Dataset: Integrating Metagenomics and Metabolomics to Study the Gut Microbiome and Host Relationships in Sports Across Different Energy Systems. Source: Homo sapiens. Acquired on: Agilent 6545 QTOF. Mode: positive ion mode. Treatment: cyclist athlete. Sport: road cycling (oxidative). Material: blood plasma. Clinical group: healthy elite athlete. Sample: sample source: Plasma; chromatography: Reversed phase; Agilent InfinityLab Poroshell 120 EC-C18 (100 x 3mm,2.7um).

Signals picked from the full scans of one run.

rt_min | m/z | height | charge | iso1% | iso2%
16.12 | 844.620 | 2.5e3 | - | - | -
16.12 | 638.572 | 2.2e3 | - | - | -
16.12 | 831.633 | 2.1e3 | - | - | -
16.12 | 826.561 | 2.1e3 | - | - | -
16.12 | 551.467 | 2.1e3 | - | - | -
16.12 | 765.559 | 2.1e3 | - | - | -
16.12 | 149.038 | 2.1e3 | - | - | -
16.12 | 840.640 | 2.0e3 | - | - | -
16.12 | 293.176 | 1.9e3 | - | - | -
16.12 | 846.633 | 1.7e3 | - | - | -
16.12 | 766.650 | 1.6e3 | - | - | -
16.12 | 727.617 | 1.6e3 | - | - | -
16.12 | 496.416 | 1.6e3 | - | - | -
16.12 | 580.502 | 1.5e3 | - | - | -
16.12 | 149.059 | 1.5e3 | - | - | -
16.14 | 833.645 | 6.3e3 | - | - | -
16.14 | 593.478 | 5.5e3 | - | - | -
16.14 | 804.603 | 4.8e3 | 1 | 57 | -
16.14 | 753.577 | 3.1e3 | - | - | -
16.14 | 748.610 | 3.0e3 | - | - | -
16.14 | 742.617 | 2.9e3 | - | - | -
16.14 | 865.526 | 2.2e3 | - | - | -
16.14 | 336.327 | 2.1e3 | - | - | -
16.14 | 838.665 | 2.0e3 | - | - | -
16.14 | 283.264 | 2.0e3 | - | - | -
16.14 | 559.474 | 1.9e3 | - | - | -
16.14 | 791.626 | 1.8e3 | - | - | -
16.14 | 850.598 | 1.8e3 | - | - | -
16.14 | 880.580 | 1.6e3 | - | - | -
16.14 | 616.464 | 1.6e3 | - | - | -
16.14 | 520.436 | 1.6e3 | - | - | -
16.14 | 851.670 | 1.4e3 | - | - | -
16.15 | 774.657 | 2.1e3 | - | - | -
16.15 | 772.699 | 2.0e3 | - | - | -
16.15 | 719.537 | 2.0e3 | - | - | -
16.15 | 749.550 | 1.8e3 | - | - | -
16.17 | 405.374 | 2.9e3 | - | - | -
16.19 | 612.469 | 5.4e3 | - | - | -
16.19 | 750.544 | 4.4e3 | - | - | -
16.19 | 759.372 | 2.8e3 | - | - | -
16.19 | 898.611 | 1.9e3 | - | - | -
16.20 | 789.669 | 3.2e3 | - | - | -
16.20 | 821.527 | 2.0e3 | - | - | -
16.20 | 645.467 | 2.0e3 | - | - | -
16.20 | 554.464 | 1.9e3 | - | - | -
16.20 | 878.483 | 1.8e3 | - | - | -
16.20 | 1001.284 | 1.3e3 | - | - | -
16.22 | 799.667 | 4.4e3 | - | - | -
16.22 | 741.558 | 2.2e3 | - | - | -
16.22 | 732.660 | 2.0e3 | - | - | -
16.22 | 587.457 | 1.6e3 | - | - | -
16.24 | 281.249 | 7.5e3 | - | - | -
16.24 | 563.430 | 5.7e3 | - | - | -
16.24 | 568.443 | 5.2e3 | - | - | -
16.24 | 751.551 | 2.4e3 | - | - | -
16.24 | 813.544 | 1.7e3 | - | - | -
16.25 | 623.453 | 6.4e3 | 2 | 71 | -
16.25 | 590.454 | 4.4e3 | - | - | -
16.25 | 800.613 | 3.5e3 | - | - | -
16.25 | 677.559 | 3.3e3 | - | - | -
16.25 | 564.442 | 2.3e3 | - | - | -
16.25 | 850.614 | 2.1e3 | - | - | -
16.25 | 778.556 | 2.0e3 | - | - | -
16.25 | 769.671 | 1.6e3 | - | - | -
16.25 | 573.448 | 1.6e3 | - | - | -
16.27 | 159.066 | 7.5e3 | - | - | -
16.27 | 740.523 | 3.5e3 | - | - | -
16.27 | 748.531 | 3.4e3 | - | - | -
16.27 | 441.321 | 3.4e3 | - | - | -
16.29 | 773.623 | 4.8e3 | - | - | -
16.29 | 520.422 | 2.6e3 | - | - | -
16.29 | 782.058 | 2.4e3 | - | - | -
16.29 | 523.436 | 2.4e3 | - | - | -
16.29 | 601.478 | 2.2e3 | - | - | -
16.29 | 744.666 | 2.1e3 | - | - | -
16.29 | 763.676 | 1.9e3 | - | - | -
16.30 | 309.279 | 3.3e3 | - | - | -
16.30 | 770.509 | 2.1e3 | - | - | -
16.30 | 552.197 | 1.9e3 | - | - | -
16.30 | 85.101 | 1.7e3 | - | - | -
16.30 | 678.561 | 1.7e3 | - | - | -
16.30 | 742.648 | 1.5e3 | - | - | -
16.32 | 524.416 | 6.1e3 | - | - | -
16.32 | 616.463 | 2.3e3 | - | - | -
16.32 | 496.413 | 1.9e3 | - | - | -
16.32 | 756.643 | 1.3e3 | - | - | -
16.32 | 118.086 | 1.3e3 | - | - | -
16.33 | 284.295 | 6.8e3 | - | - | -
16.33 | 814.687 | 6.1e3 | - | - | -
16.33 | 593.478 | 4.9e3 | 1 | 53 | -
16.33 | 835.662 | 3.1e3 | 1 | 82 | -
16.33 | 717.560 | 2.6e3 | - | - | -
16.33 | 742.619 | 2.5e3 | - | - | -
16.33 | 764.616 | 1.7e3 | - | - | -
16.33 | 722.555 | 1.5e3 | - | - | -
16.33 | 815.587 | 1.4e3 | - | - | -
16.35 | 666.641 | 7.1e3 | 1 | 46 | -
16.35 | 642.631 | 5.4e3 | - | - | -
16.35 | 570.914 | 1.9e3 | - | - | -
16.35 | 727.626 | 1.7e3 | - | - | -
16.35 | 675.509 | 1.5e3 | - | - | -
16.37 | 756.588 | 4.4e3 | - | - | -
16.37 | 823.606 | 2.2e3 | - | - | -
16.37 | 816.641 | 2.1e3 | - | - | -
16.37 | 503.409 | 1.8e3 | - | - | -
16.37 | 619.491 | 1.6e3 | - | - | -
16.37 | 749.556 | 1.5e3 | - | - | -
16.38 | 480.390 | 5.5e3 | - | - | -
16.38 | 742.535 | 2.6e3 | - | - | -
16.38 | 321.315 | 1.7e3 | - | - | -
16.38 | 116.971 | 1.6e3 | - | - | -
16.38 | 536.164 | 1.5e3 | - | - | -
16.40 | 1096.796 | 2.9e3 | - | - | -
16.40 | 792.666 | 2.2e3 | - | - | -
16.40 | 876.667 | 1.6e3 | - | - | -
16.42 | 899.473 | 1.6e3 | - | - | -
16.43 | 1052.769 | 3.6e3 | - | - | -
16.43 | 526.887 | 3.6e3 | - | - | -
16.43 | 452.395 | 2.8e3 | - | - | -
16.43 | 855.703 | 2.1e3 | - | - | -
16.43 | 372.294 | 2.0e3 | - | - | -
16.43 | 904.481 | 1.6e3 | - | - | -
16.43 | 445.121 | 1.4e3 | - | - | -
16.45 | 436.365 | 6.7e3 | - | - | -
16.45 | 850.252 | 3.7e3 | 1 | 84 | 71
16.45 | 775.602 | 3.0e3 | - | - | -
16.45 | 419.338 | 1.8e3 | - | - | -
16.45 | 795.069 | 1.5e3 | - | - | -
16.45 | 631.480 | 1.5e3 | - | - | -
16.45 | 721.557 | 1.5e3 | - | - | -
16.47 | 823.640 | 3.4e3 | - | - | -
16.47 | 177.112 | 2.8e3 | - | - | -
16.47 | 922.472 | 2.0e3 | - | - | -
16.47 | 402.358 | 1.8e3 | - | - | -
16.47 | 842.493 | 1.4e3 | - | - | -
16.48 | 1008.743 | 5.1e3 | - | - | -
16.48 | 774.632 | 2.8e3 | - | - | -
16.48 | 763.673 | 1.6e3 | - | - | -
16.50 | 319.301 | 4.4e3 | - | - | -
16.50 | 504.875 | 3.5e3 | - | - | -
16.50 | 759.401 | 2.9e3 | - | - | -
16.50 | 283.263 | 2.6e3 | - | - | -
16.50 | 298.380 | 2.1e3 | - | - | -
16.50 | 825.658 | 1.7e3 | - | - | -
16.50 | 982.266 | 1.4e3 | - | - | -
16.52 | 495.406 | 5.3e3 | - | - | -
16.52 | 95.086 | 2.9e3 | - | - | -
16.52 | 420.320 | 2.9e3 | - | - | -
16.52 | 519.404 | 2.6e3 | - | - | -
16.52 | 523.436 | 2.4e3 | - | - | -
16.52 | 850.668 | 2.4e3 | - | - | -
16.52 | 682.511 | 2.1e3 | - | - | -
16.52 | 992.742 | 2.0e3 | - | - | -
16.52 | 816.661 | 1.6e3 | - | - | -
16.52 | 669.494 | 1.6e3 | - | - | -
16.52 | 817.637 | 1.5e3 | - | - | -
16.52 | 340.392 | 1.5e3 | - | - | -
16.52 | 830.687 | 1.5e3 | - | - | -
16.53 | 491.375 | 6.3e3 | - | - | -
16.53 | 964.716 | 4.1e3 | - | - | -
16.53 | 441.299 | 4.0e3 | - | - | -
16.53 | 267.269 | 3.7e3 | - | - | -
16.53 | 97.101 | 3.3e3 | - | - | -
16.53 | 615.458 | 3.1e3 | - | - | -
16.53 | 814.574 | 2.4e3 | - | - | -
16.53 | 824.615 | 2.3e3 | - | - | -
16.53 | 616.463 | 2.3e3 | - | - | -
16.53 | 753.523 | 2.2e3 | - | - | -
16.53 | 823.599 | 2.0e3 | - | - | -
16.53 | 842.607 | 1.8e3 | - | - | -
16.53 | 837.676 | 1.6e3 | - | - | -
16.53 | 763.316 | 1.4e3 | - | - | -
16.53 | 384.348 | 1.4e3 | - | - | -
16.55 | 577.484 | 7.4e3 | - | - | -
16.55 | 821.624 | 5.7e3 | - | - | -
16.55 | 751.568 | 3.8e3 | - | - | -
16.55 | 815.693 | 3.1e3 | - | - | -
16.55 | 748.578 | 3.0e3 | - | - | -
16.55 | 121.028 | 2.7e3 | - | - | -
16.55 | 800.582 | 2.2e3 | - | - | -
16.55 | 859.602 | 2.1e3 | - | - | -
16.55 | 381.300 | 1.9e3 | - | - | -
16.55 | 599.465 | 1.6e3 | - | - | -
16.57 | 547.520 | 4.2e3 | - | - | -
16.57 | 469.362 | 2.6e3 | - | - | -
16.57 | 757.592 | 2.3e3 | - | - | -
16.57 | 830.606 | 2.3e3 | - | - | -
16.57 | 802.689 | 2.0e3 | - | - | -
16.57 | 870.651 | 1.9e3 | - | - | -
16.58 | 920.690 | 4.5e3 | 1 | 61 | -
16.58 | 835.664 | 3.0e3 | - | - | -
16.58 | 563.429 | 2.8e3 | - | - | -
16.58 | 369.429 | 1.8e3 | - | - | -
16.58 | 505.426 | 1.7e3 | - | - | -
16.60 | 532.413 | 6.3e3 | - | - | -
16.60 | 543.430 | 1.5e3 | - | - | -
16.62 | 684.204 | 7.3e3 | - | - | -
16.62 | 685.204 | 5.5e3 | - | - | -
16.62 | 798.631 | 5.0e3 | - | - | -
16.62 | 210.185 | 3.4e3 | - | - | -
16.62 | 360.291 | 2.2e3 | - | - | -
16.62 | 761.393 | 1.8e3 | - | - | -
16.62 | 805.596 | 1.8e3 | - | - | -
16.62 | 866.498 | 1.7e3 | - | - | -
16.63 | 876.666 | 7.1e3 | 1 | 58 | -
16.63 | 728.579 | 4.4e3 | - | - | -
16.63 | 553.391 | 3.9e3 | - | - | -
16.63 | 824.605 | 2.4e3 | - | - | -
16.63 | 256.300 | 1.9e3 | - | - | -
16.63 | 844.622 | 1.7e3 | - | - | -
16.63 | 631.482 | 1.6e3 | - | - | -
16.63 | 563.076 | 1.5e3 | - | - | -
16.65 | 496.422 | 4.6e3 | 1 | 36 | -
16.65 | 686.202 | 4.0e3 | - | - | -
16.65 | 587.456 | 1.8e3 | - | - | -
16.65 | 227.201 | 1.3e3 | - | - | -
16.66 | 425.306 | 6.2e3 | - | - | -
16.66 | 724.527 | 3.0e3 | - | - | -
16.68 | 692.621 | 3.2e3 | - | - | -
16.68 | 150.027 | 3.0e3 | - | - | -
16.68 | 420.321 | 2.8e3 | - | - | -
16.68 | 926.268 | 2.7e3 | - | - | -
16.68 | 533.410 | 2.3e3 | - | - | -
16.68 | 753.581 | 2.1e3 | - | - | -
16.68 | 860.540 | 1.9e3 | - | - | -
16.68 | 637.598 | 1.7e3 | - | - | -
16.70 | 425.364 | 4.2e3 | 1 | 41 | -
16.70 | 565.568 | 2.8e3 | - | - | -
16.70 | 207.033 | 2.6e3 | - | - | -
16.70 | 127.149 | 2.2e3 | - | - | -
16.70 | 281.212 | 2.1e3 | - | - | -
16.70 | 121.101 | 2.0e3 | - | - | -
16.70 | 830.694 | 1.6e3 | - | - | -
16.71 | 445.120 | 5.3e3 | - | - | -
16.71 | 826.624 | 4.1e3 | 1 | 39 | -
16.71 | 321.316 | 2.6e3 | - | - | -
16.71 | 71.086 | 2.4e3 | - | - | -
16.71 | 812.755 | 1.9e3 | - | - | -
16.71 | 620.497 | 1.8e3 | - | - | -
16.71 | 766.217 | 1.7e3 | - | - | -
16.71 | 831.632 | 1.5e3 | - | - | -
16.73 | 747.575 | 7.1e3 | - | - | -
16.73 | 720.590 | 2.9e3 | - | - | -
16.73 | 791.620 | 2.3e3 | - | - | -
16.73 | 796.741 | 2.0e3 | - | - | -
16.73 | 830.617 | 1.8e3 | - | - | -
16.73 | 399.251 | 1.7e3 | - | - | -
16.75 | 540.448 | 4.6e3 | - | - | -
16.75 | 674.506 | 4.1e3 | - | - | -
16.75 | 155.071 | 3.3e3 | - | - | -
16.75 | 924.271 | 2.8e3 | 1 | 79 | -
16.75 | 814.573 | 2.7e3 | 1 | 63 | -
16.75 | 857.720 | 1.8e3 | - | - | -
16.75 | 223.082 | 1.8e3 | - | - | -
16.75 | 570.456 | 1.6e3 | - | - | -
16.75 | 740.556 | 1.6e3 | - | - | -
16.76 | 828.604 | 2.8e3 | 1 | 80 | -
16.76 | 637.455 | 2.2e3 | - | - | -
16.76 | 402.359 | 2.1e3 | - | - | -
16.76 | 850.613 | 1.9e3 | - | - | -
16.76 | 727.625 | 1.9e3 | - | - | -
16.76 | 998.289 | 1.7e3 | - | - | -
16.76 | 791.630 | 1.4e3 | - | - | -
16.78 | 327.382 | 3.3e3 | - | - | -
16.78 | 777.582 | 2.9e3 | - | - | -
16.78 | 687.202 | 2.3e3 | - | - | -
16.78 | 749.537 | 2.1e3 | - | - | -
16.78 | 805.610 | 1.8e3 | - | - | -
16.78 | 876.677 | 1.5e3 | - | - | -
16.78 | 769.721 | 1.5e3 | - | - | -
16.80 | 591.459 | 3.7e3 | - | - | -
16.80 | 541.452 | 2.3e3 | - | - | -
16.80 | 102.092 | 2.2e3 | - | - | -
16.80 | 888.486 | 1.4e3 | - | - | -
16.81 | 654.604 | 6.9e3 | 1 | 39 | -
16.81 | 569.478 | 3.9e3 | - | - | -
16.81 | 488.395 | 2.9e3 | - | - | -
16.81 | 327.253 | 2.6e3 | - | - | -
16.81 | 579.461 | 2.1e3 | - | - | -
16.81 | 904.476 | 1.9e3 | - | - | -
16.81 | 283.264 | 1.8e3 | - | - | -
16.81 | 899.467 | 1.8e3 | - | - | -
16.81 | 721.592 | 1.4e3 | - | - | -
16.83 | 523.435 | 2.5e3 | - | - | -
16.83 | 766.693 | 2.1e3 | - | - | -
16.83 | 121.029 | 1.9e3 | - | - | -
16.83 | 754.576 | 1.9e3 | - | - | -
16.83 | 898.611 | 1.6e3 | - | - | -
16.83 | 802.590 | 1.5e3 | - | - | -
16.85 | 584.475 | 4.8e3 | 1 | 58 | -
16.85 | 776.580 | 4.7e3 | - | - | -
16.85 | 858.654 | 2.2e3 | - | - | -
16.85 | 503.409 | 2.1e3 | - | - | -
16.85 | 719.535 | 2.0e3 | - | - | -
16.85 | 429.128 | 2.0e3 | - | - | -
16.85 | 410.348 | 1.5e3 | - | - | -
16.86 | 619.491 | 5.2e3 | 1 | 41 | -
16.86 | 686.440 | 5.1e3 | - | - | -
16.86 | 840.486 | 4.8e3 | - | - | -
16.86 | 1000.287 | 2.6e3 | - | - | -
16.86 | 778.575 | 2.4e3 | - | - | -
16.86 | 865.528 | 2.1e3 | - | - | -
16.86 | 432.087 | 2.1e3 | - | - | -
16.86 | 1047.796 | 1.6e3 | - | - | -
16.88 | 850.252 | 5.2e3 | - | - | -
16.88 | 734.615 | 2.1e3 | - | - | -
16.90 | 607.392 | 5.3e3 | 1 | 56 | -
16.90 | 851.253 | 4.5e3 | 1 | 74 | 68
16.90 | 506.106 | 4.5e3 | - | - | -
16.90 | 738.573 | 3.6e3 | 1 | 54 | -
16.90 | 547.403 | 3.0e3 | - | - | -
16.90 | 774.639 | 2.6e3 | - | - | -
16.90 | 702.414 | 2.1e3 | - | - | -
16.90 | 881.538 | 1.7e3 | - | - | -
16.91 | 767.656 | 2.5e3 | - | - | -
16.91 | 880.331 | 1.8e3 | - | - | -
16.91 | 121.072 | 1.8e3 | - | - | -
16.91 | 355.105 | 1.6e3 | - | - | -
16.93 | 742.196 | 6.6e3 | - | - | -
16.93 | 745.559 | 5.4e3 | - | - | -
16.93 | 723.510 | 3.5e3 | - | - | -
16.93 | 841.488 | 3.4e3 | - | - | -
16.93 | 1058.792 | 3.0e3 | - | - | -
16.93 | 721.507 | 2.3e3 | - | - | -
16.93 | 573.449 | 2.2e3 | - | - | -
16.93 | 1001.287 | 2.1e3 | 1 | 73 | -
16.93 | 933.513 | 2.0e3 | - | - | -
16.93 | 706.585 | 1.7e3 | - | - | -
16.93 | 789.252 | 1.6e3 | - | - | -
16.95 | 780.152 | 4.0e3 | - | - | -
16.95 | 628.502 | 4.0e3 | - | - | -
16.95 | 671.469 | 3.5e3 | - | - | -
16.95 | 588.522 | 3.1e3 | - | - | -
16.96 | 765.216 | 5.2e3 | - | - | -
16.96 | 682.488 | 4.0e3 | - | - | -
16.96 | 672.527 | 3.3e3 | - | - | -
16.96 | 507.427 | 2.9e3 | - | - | -
16.96 | 833.644 | 2.9e3 | - | - | -
16.96 | 773.654 | 2.8e3 | - | - | -
16.96 | 563.075 | 2.4e3 | - | - | -
16.96 | 233.154 | 2.3e3 | - | - | -
16.96 | 803.563 | 2.2e3 | - | - | -
16.96 | 59.049 | 2.2e3 | - | - | -
16.96 | 922.472 | 1.8e3 | - | - | -
16.96 | 887.527 | 1.8e3 | - | - | -
16.96 | 826.598 | 1.4e3 | - | - | -
16.98 | 431.087 | 6.6e3 | - | - | -
16.98 | 463.401 | 5.9e3 | - | - | -
16.98 | 586.453 | 4.7e3 | 1 | 45 | -
16.98 | 701.411 | 4.4e3 | - | - | -
16.98 | 786.252 | 3.8e3 | - | - | -
16.98 | 1037.783 | 2.2e3 | - | - | -
16.98 | 935.885 | 2.2e3 | - | - | -
16.98 | 342.019 | 1.9e3 | - | - | -
16.98 | 790.689 | 1.7e3 | - | - | -
16.98 | 976.498 | 1.7e3 | - | - | -
16.99 | 436.400 | 7.3e3 | - | - | -
16.99 | 98.984 | 5.3e3 | - | - | -
16.99 | 569.421 | 4.8e3 | - | - | -
16.99 | 458.349 | 2.2e3 | - | - | -
16.99 | 717.557 | 2.2e3 | - | - | -
16.99 | 1046.792 | 2.1e3 | - | - | -
16.99 | 672.475 | 1.9e3 | - | - | -
16.99 | 826.563 | 1.7e3 | - | - | -
16.99 | 221.101 | 1.5e3 | - | - | -
17.01 | 299.351 | 5.9e3 | - | - | -
17.01 | 456.348 | 5.2e3 | - | - | -
17.01 | 688.502 | 3.5e3 | - | - | -
17.01 | 694.498 | 2.7e3 | - | - | -
17.01 | 924.482 | 2.2e3 | - | - | -
17.01 | 885.512 | 1.9e3 | - | - | -
17.01 | 75.946 | 1.8e3 | - | - | -
17.01 | 842.495 | 1.8e3 | - | - | -
17.03 | 177.055 | 6.5e3 | - | - | -
17.03 | 779.152 | 5.3e3 | - | - | -
17.03 | 107.049 | 4.2e3 | - | - | -
17.03 | 357.068 | 4.0e3 | - | - | -
17.03 | 285.336 | 1.6e3 | - | - | -
17.04 | 431.353 | 5.1e3 | - | - | -
17.04 | 743.195 | 5.1e3 | - | - | -
17.04 | 149.059 | 3.6e3 | - | - | -
17.04 | 541.368 | 3.4e3 | - | - | -
17.04 | 1076.304 | 2.3e3 | - | - | -
17.04 | 507.106 | 2.2e3 | - | - | -
17.06 | 564.397 | 6.6e3 | - | - | -
17.06 | 549.409 | 3.8e3 | - | - | -
17.06 | 577.127 | 3.2e3 | - | - | -
17.06 | 694.546 | 3.1e3 | - | - | -
17.06 | 369.122 | 2.9e3 | - | - | -
17.06 | 225.043 | 2.9e3 | - | - | -
17.06 | 489.055 | 2.6e3 | - | - | -
17.06 | 163.112 | 2.5e3 | - | - | -
17.06 | 884.609 | 2.4e3 | - | - | -
17.06 | 399.252 | 2.3e3 | - | - | -
17.06 | 525.395 | 2.1e3 | - | - | -
17.06 | 565.569 | 1.5e3 | - | - | -
17.08 | 559.473 | 5.4e3 | 1 | 45 | -
17.08 | 633.451 | 4.3e3 | - | - | -
17.08 | 435.349 | 3.7e3 | - | - | -
17.08 | 405.374 | 3.4e3 | - | - | -
